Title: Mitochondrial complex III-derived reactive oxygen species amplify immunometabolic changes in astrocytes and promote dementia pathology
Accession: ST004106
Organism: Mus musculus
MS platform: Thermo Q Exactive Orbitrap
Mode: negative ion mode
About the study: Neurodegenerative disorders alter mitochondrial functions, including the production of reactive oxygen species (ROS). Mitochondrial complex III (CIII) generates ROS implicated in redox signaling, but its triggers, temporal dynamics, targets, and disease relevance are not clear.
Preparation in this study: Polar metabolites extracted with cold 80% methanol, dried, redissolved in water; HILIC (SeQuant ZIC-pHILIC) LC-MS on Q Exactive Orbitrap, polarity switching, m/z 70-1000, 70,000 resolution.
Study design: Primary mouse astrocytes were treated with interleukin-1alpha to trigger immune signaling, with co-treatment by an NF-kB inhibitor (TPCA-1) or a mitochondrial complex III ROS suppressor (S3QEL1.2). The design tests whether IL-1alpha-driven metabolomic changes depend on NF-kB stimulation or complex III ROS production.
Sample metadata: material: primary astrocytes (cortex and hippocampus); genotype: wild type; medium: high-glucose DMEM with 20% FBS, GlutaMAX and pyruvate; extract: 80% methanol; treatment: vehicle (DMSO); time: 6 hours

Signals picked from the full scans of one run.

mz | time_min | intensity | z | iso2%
121.052 | 5.57 | 6.6e5 | - | -
171.067 | 5.57 | 6.6e5 | - | -
120.057 | 5.57 | 6.3e5 | - | -
136.051 | 5.57 | 6.1e5 | - | -
163.062 | 5.57 | 6.1e5 | - | -
157.052 | 5.57 | 5.0e5 | - | -
130.041 | 5.57 | 4.9e5 | - | -
148.051 | 5.64 | 7.0e5 | - | -
159.067 | 5.64 | 5.8e5 | - | -
112.052 | 5.74 | 2.8e6 | 1 | -
121.052 | 5.74 | 5.3e5 | - | -
107.036 | 5.85 | 6.6e5 | - | -
107.036 | 6.28 | 5.4e5 | - | -
135.031 | 6.35 | 2.2e6 | 1 | -
283.028 | 6.37 | 9.3e5 | - | -
155.002 | 6.39 | 5.0e5 | - | -
107.036 | 6.48 | 7.4e5 | - | -
132.057 | 6.48 | 5.8e5 | - | -
179.035 | 6.54 | 9.5e5 | - | -
147.045 | 6.60 | 6.3e5 | - | -
192.033 | 6.62 | 6.6e6 | 1 | 4
114.056 | 6.65 | 5.6e5 | 1 | -
87.009 | 6.67 | 2.2e6 | - | -
179.035 | 6.69 | 2.4e6 | 1 | -
306.083 | 6.69 | 1.5e6 | 1 | 12
103.040 | 6.69 | 9.4e5 | 1 | -
388.086 | 6.69 | 5.6e5 | 1 | 11
164.071 | 6.71 | 6.3e7 | 1 | -
147.045 | 6.71 | 1.1e6 | 1 | -
246.074 | 6.71 | 6.5e5 | 1 | -
411.141 | 6.71 | 5.1e5 | 1 | 14
87.009 | 6.75 | 5.8e6 | - | -
155.002 | 6.75 | 6.1e5 | - | -
87.009 | 6.81 | 1.2e7 | - | -
87.009 | 6.89 | 1.4e7 | 1 | 1
127.015 | 6.93 | 5.0e5 | - | -
130.087 | 6.97 | 1.1e8 | 1 | -
131.090 | 6.97 | 7.6e6 | 1 | 1
146.966 | 6.97 | 5.6e5 | - | -
132.012 | 6.99 | 1.4e6 | 1 | 6
155.002 | 6.99 | 6.7e5 | - | -
87.009 | 7.01 | 9.5e6 | - | -
165.077 | 7.05 | 5.5e5 | 1 | -
218.103 | 7.13 | 1.4e7 | 1 | 1
281.099 | 7.13 | 7.2e5 | 1 | -
88.004 | 7.19 | 5.0e5 | - | -
272.099 | 7.29 | 1.9e6 | 1 | 14
196.072 | 7.29 | 7.3e5 | 1 | 4
130.087 | 7.31 | 8.8e7 | - | -
212.090 | 7.33 | 1.1e6 | 1 | -
155.001 | 7.33 | 7.1e5 | - | -
354.102 | 7.33 | 5.9e5 | 1 | 14
128.035 | 7.41 | 1.2e6 | - | -
166.018 | 7.47 | 2.1e6 | 1 | 5
181.072 | 7.47 | 8.2e5 | 1 | -
144.066 | 7.47 | 7.6e5 | 1 | -
132.057 | 7.49 | 4.9e5 | - | -
190.018 | 7.52 | 7.0e5 | 1 | -
132.057 | 7.58 | 2.4e6 | - | -
232.975 | 7.58 | 2.0e6 | - | -
121.052 | 7.58 | 1.5e6 | 1 | -
148.051 | 7.58 | 1.3e6 | - | -
145.052 | 7.58 | 8.8e5 | - | -
171.067 | 7.58 | 8.4e5 | - | -
150.067 | 7.58 | 8.2e5 | - | -
133.052 | 7.58 | 7.1e5 | - | -
147.067 | 7.58 | 6.8e5 | - | -
123.056 | 7.58 | 6.7e5 | - | -
131.036 | 7.58 | 6.1e5 | - | -
162.067 | 7.58 | 5.7e5 | - | -
173.083 | 7.58 | 5.7e5 | - | -
134.036 | 7.58 | 5.7e5 | - | -
157.052 | 7.58 | 5.2e5 | - | -
175.062 | 7.58 | 5.0e5 | - | -
107.036 | 7.60 | 2.3e6 | - | -
148.044 | 7.60 | 1.9e6 | - | -
109.041 | 7.60 | 1.4e6 | - | -
106.041 | 7.60 | 1.1e6 | - | -
136.051 | 7.60 | 8.8e5 | - | -
159.067 | 7.60 | 8.3e5 | - | -
124.051 | 7.60 | 6.9e5 | - | -
120.057 | 7.60 | 6.4e5 | - | -
83.025 | 7.60 | 6.2e5 | - | -
82.041 | 7.60 | 5.4e5 | - | -
181.050 | 7.64 | 8.6e5 | 1 | -
155.002 | 7.64 | 7.4e5 | - | -
103.040 | 7.68 | 8.1e5 | 1 | -
203.082 | 7.70 | 8.8e6 | 1 | 1
155.002 | 7.70 | 7.5e5 | - | -
148.044 | 7.74 | 1.2e7 | 1 | 5
290.055 | 7.77 | 9.6e5 | - | -
230.046 | 7.77 | 6.7e5 | 1 | -
89.024 | 7.79 | 2.8e6 | - | -
89.024 | 7.89 | 5.5e7 | 1 | -
130.087 | 7.89 | 3.6e6 | - | -
243.062 | 7.89 | 1.2e6 | 1 | -
89.024 | 8.01 | 1.3e8 | 1 | 1
187.042 | 8.01 | 1.5e7 | 1 | 1
186.045 | 8.01 | 4.0e6 | 1 | 26
261.046 | 8.01 | 1.3e6 | 1 | 15
171.027 | 8.01 | 1.0e6 | 1 | -
171.015 | 8.01 | 7.5e5 | 1 | 13
231.036 | 8.03 | 2.3e6 | 1 | 3
201.038 | 8.03 | 5.6e5 | 1 | -
89.024 | 8.08 | 1.2e8 | 1 | 1
91.029 | 8.14 | 5.5e5 | - | -
112.999 | 8.20 | 6.7e5 | - | -
198.074 | 8.24 | 7.9e5 | - | -
130.087 | 8.26 | 2.1e6 | - | -
116.072 | 8.30 | 4.1e7 | 1 | -
258.083 | 8.30 | 1.5e6 | 1 | 16
112.999 | 8.30 | 6.9e5 | - | -
155.002 | 8.34 | 8.1e5 | - | -
88.004 | 8.36 | 5.2e5 | - | -
114.056 | 8.38 | 3.4e6 | 1 | -
146.966 | 8.40 | 1.9e6 | - | -
151.061 | 8.49 | 1.3e6 | 1 | -
128.035 | 8.51 | 9.1e6 | 1 | -
213.013 | 8.51 | 5.1e5 | 1 | -
89.024 | 8.55 | 1.4e7 | - | -
112.999 | 8.55 | 6.4e5 | - | -
151.026 | 8.61 | 5.1e6 | 1 | -
155.002 | 8.61 | 8.0e5 | - | -
343.037 | 8.63 | 9.0e5 | 1 | 27
187.010 | 8.72 | 9.1e5 | - | -
155.002 | 8.72 | 8.9e5 | - | -
112.999 | 8.78 | 6.2e5 | - | -
187.072 | 8.84 | 5.7e5 | 1 | -
71.014 | 8.86 | 6.5e5 | - | -
143.035 | 8.88 | 1.3e6 | - | -
112.999 | 8.88 | 6.5e5 | - | -
127.015 | 8.90 | 5.0e5 | - | -
89.024 | 8.92 | 9.7e6 | - | -
222.134 | 8.92 | 5.8e6 | 1 | 1
281.107 | 8.92 | 7.3e5 | 1 | -
263.097 | 8.92 | 5.4e5 | 1 | 7
201.025 | 8.94 | 1.7e7 | 1 | 14
367.105 | 8.94 | 1.6e7 | 1 | 3
146.046 | 8.94 | 4.5e6 | 1 | -
366.108 | 8.94 | 4.4e6 | - | -
360.130 | 8.94 | 2.8e6 | 1 | 3
113.024 | 8.94 | 2.2e6 | - | -
161.045 | 8.94 | 1.7e6 | 1 | 9
343.187 | 8.94 | 1.2e6 | 1 | -
71.014 | 8.94 | 8.9e5 | 1 | -
179.056 | 8.96 | 9.9e6 | 1 | 1
143.035 | 8.96 | 1.4e6 | 1 | -
101.024 | 8.96 | 1.3e6 | 1 | -
326.109 | 8.96 | 1.1e6 | 1 | -
131.035 | 8.96 | 7.0e5 | 1 | -
180.066 | 8.98 | 2.1e7 | - | -
262.069 | 8.98 | 7.3e5 | 1 | -
124.991 | 8.98 | 6.5e5 | - | -
321.067 | 8.98 | 6.4e5 | 1 | 14
89.024 | 9.00 | 9.1e6 | - | -
322.078 | 9.00 | 7.6e5 | - | -
215.033 | 9.02 | 1.1e7 | 1 | 33
242.051 | 9.02 | 3.8e6 | 1 | 2
155.002 | 9.10 | 9.7e5 | - | -
126.905 | 9.10 | 7.3e5 | - | -
124.991 | 9.12 | 1.5e6 | 1 | 5
189.040 | 9.14 | 1.6e6 | 1 | -
155.002 | 9.20 | 9.7e5 | - | -
181.072 | 9.29 | 1.8e7 | - | -
157.036 | 9.29 | 6.3e6 | 1 | -
173.093 | 9.29 | 5.3e5 | 1 | -
181.072 | 9.37 | 2.3e7 | 1 | 1
217.048 | 9.37 | 4.6e6 | 1 | 34
216.099 | 9.37 | 4.5e6 | 1 | 1
371.136 | 9.37 | 2.3e6 | 1 | 3
244.067 | 9.37 | 1.5e6 | 1 | 3
370.140 | 9.37 | 5.8e5 | - | -
323.083 | 9.37 | 5.3e5 | 1 | 17
263.062 | 9.37 | 5.0e5 | 1 | 17
155.002 | 9.43 | 1.2e6 | - | -
369.120 | 9.58 | 1.1e6 | 1 | -
113.024 | 9.60 | 4.1e6 | - | -
181.029 | 9.60 | 6.4e5 | 1 | 5
71.014 | 9.62 | 1.9e6 | - | -
161.045 | 9.64 | 5.0e6 | - | -
87.009 | 9.64 | 1.2e6 | - | -
141.017 | 9.66 | 6.1e6 | 1 | 1
149.045 | 9.66 | 1.9e6 | - | -
283.028 | 9.66 | 1.6e6 | 1 | 12
116.928 | 9.68 | 1.3e6 | - | -
321.067 | 9.68 | 1.2e6 | 1 | 11
261.046 | 9.68 | 7.2e5 | 1 | 15
71.014 | 9.70 | 3.6e6 | - | -
161.045 | 9.72 | 8.5e6 | - | -
242.051 | 9.72 | 7.9e6 | 1 | 2
128.010 | 9.72 | 1.4e6 | - | -
139.984 | 9.72 | 1.0e6 | - | -
115.040 | 9.72 | 5.4e5 | - | -
89.024 | 9.74 | 2.1e7 | - | -
149.045 | 9.76 | 2.9e6 | - | -
105.019 | 9.76 | 1.7e6 | - | -
398.119 | 9.78 | 9.9e5 | 1 | -
115.040 | 9.78 | 6.3e5 | - | -
89.024 | 9.80 | 2.4e7 | - | -
71.014 | 9.80 | 4.5e6 | - | -
